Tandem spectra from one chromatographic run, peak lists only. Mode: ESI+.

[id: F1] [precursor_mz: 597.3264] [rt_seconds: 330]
              m/e RelativeIntensity
===================================
          180.098               999
          238.084               719
          210.090               546
          239.087               236
          193.116               169
          351.167               166
          365.129               155
          323.176               142
          159.086               133
          337.101               133
          116.066               117
          190.045               115
          303.165               112
          423.356               105
          115.074               105
          595.349               105
          125.048               102
          227.078                94
$$$$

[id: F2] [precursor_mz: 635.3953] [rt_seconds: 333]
              m/e RelativeIntensity
===================================
          635.397               999
          563.374               253
          337.101                45
          365.131                36
          564.376                35
          131.065                31
          299.144                29
          633.394                27
          545.356                22
          293.215                20
          105.027                20
          381.118                20
          413.223                19
          565.382                19
          312.206                19
          321.132                19
          323.223                18
          340.211                18
$$$$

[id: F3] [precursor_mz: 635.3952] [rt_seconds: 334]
              m/e RelativeIntensity
===================================
          635.395               999
          563.376               283
          337.102                60
          564.376                58
          565.383                36
          365.129                20
          321.200                18
          321.116                17
          551.370                17
          149.090                15
          246.031                13
          556.283                13
          385.226                13
          319.187                13
           87.037                13
          133.107                13
          321.094                13
          315.204                12
$$$$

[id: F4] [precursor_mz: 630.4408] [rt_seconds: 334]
              m/e RelativeIntensity
===================================
          131.067               999
          162.055               160
          117.091               150
          630.442               135
          132.071               133
          613.418                89
          365.144                81
          377.223                69
          251.176                67
          169.081                65
          189.109                65
          325.148                65
           99.043                58
          223.121                58
          546.377                57
          291.197                56
          326.700                56
          363.941                56
$$$$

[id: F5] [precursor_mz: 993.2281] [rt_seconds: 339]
              m/e RelativeIntensity
===================================
          357.276               999
          415.280               561
          600.933               546
          600.437               539
          358.279               307
          601.435               254
          807.573               218
          375.288               162
          785.593               132
          416.281               130
          797.079                76
          796.586                75
          413.269                72
          601.938                72
          808.573                70
          797.573                70
          376.293                54
          592.427                53
$$$$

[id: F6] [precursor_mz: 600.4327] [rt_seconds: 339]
              m/e RelativeIntensity
===================================
          180.098               999
          357.277               744
          415.280               396
          305.182               373
          358.279               210
          181.103               180
          306.186               136
          433.276               112
          416.282                90
          359.283                65
          304.167                54
          434.278                52
$$$$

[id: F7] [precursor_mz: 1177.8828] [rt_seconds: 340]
              m/e RelativeIntensity
===================================
          357.277               999
          358.281               265
          375.288               139
          786.582                79
          785.587                70
$$$$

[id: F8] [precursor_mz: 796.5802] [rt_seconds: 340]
              m/e RelativeIntensity
===================================
          357.276               999
          391.282               708
          373.273               416
          358.279               382
          409.293               202
          392.284               150
          415.280               148
          355.262               134
          375.294                80
          416.279                74
          407.276                71
          413.271                70
          402.220                67
          789.584                45
          405.261                45
          389.270                44
          374.276                43
          484.267                42
$$$$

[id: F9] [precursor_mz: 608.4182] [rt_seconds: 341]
              m/e RelativeIntensity
===================================
          357.277               999
          180.097               546
          337.100               530
          358.279               226
          305.178               209
          433.283               208
          365.130               206
          415.283               160
          275.204               145
          414.272               138
          303.165               129
          449.247               129
          465.243               128
          606.455               122
          293.132               119
          355.278               115
          434.281               114
          606.348               114
$$$$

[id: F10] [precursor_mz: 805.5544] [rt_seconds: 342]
              m/e RelativeIntensity
===================================
          413.266               999
          415.280               487
          414.264               315
          357.274               165
          433.284                73
          412.242                59
          373.268                55
          803.517                53
          358.279                53
          416.293                49
          355.258                45
          465.248                44
          355.210                41
          292.201                40
$$$$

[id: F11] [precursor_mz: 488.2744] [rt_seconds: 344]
              m/e RelativeIntensity
===================================
          116.066               999
           86.092               371
          449.258               320
          232.132               208
          395.236               191
          465.243               167
          413.250               136
          472.277               136
          450.268               133
          121.096               123
          205.155               111
          275.159               108
          447.211               107
          411.204                91
          299.128                90
          223.144                88
          393.214                88
          286.096                85
$$$$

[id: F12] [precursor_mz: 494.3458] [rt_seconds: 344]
              m/e RelativeIntensity
===================================
          465.250               999
          449.263               602
          467.264               507
          431.246               503
          447.236               467
          494.348               421
          413.243               401
          429.236               282
          466.257               247
          333.243               218
          432.247               218
          123.040               209
          450.264               182
          433.276               180
          414.240               170
          149.092               147
          395.228               130
           85.023               113
$$$$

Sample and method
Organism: Mus musculus
Acquired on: maXis
Material: feces
Strain: C57BL/6NHsd
Dataset: Letrozole Treated Mice Fecal Metabolome
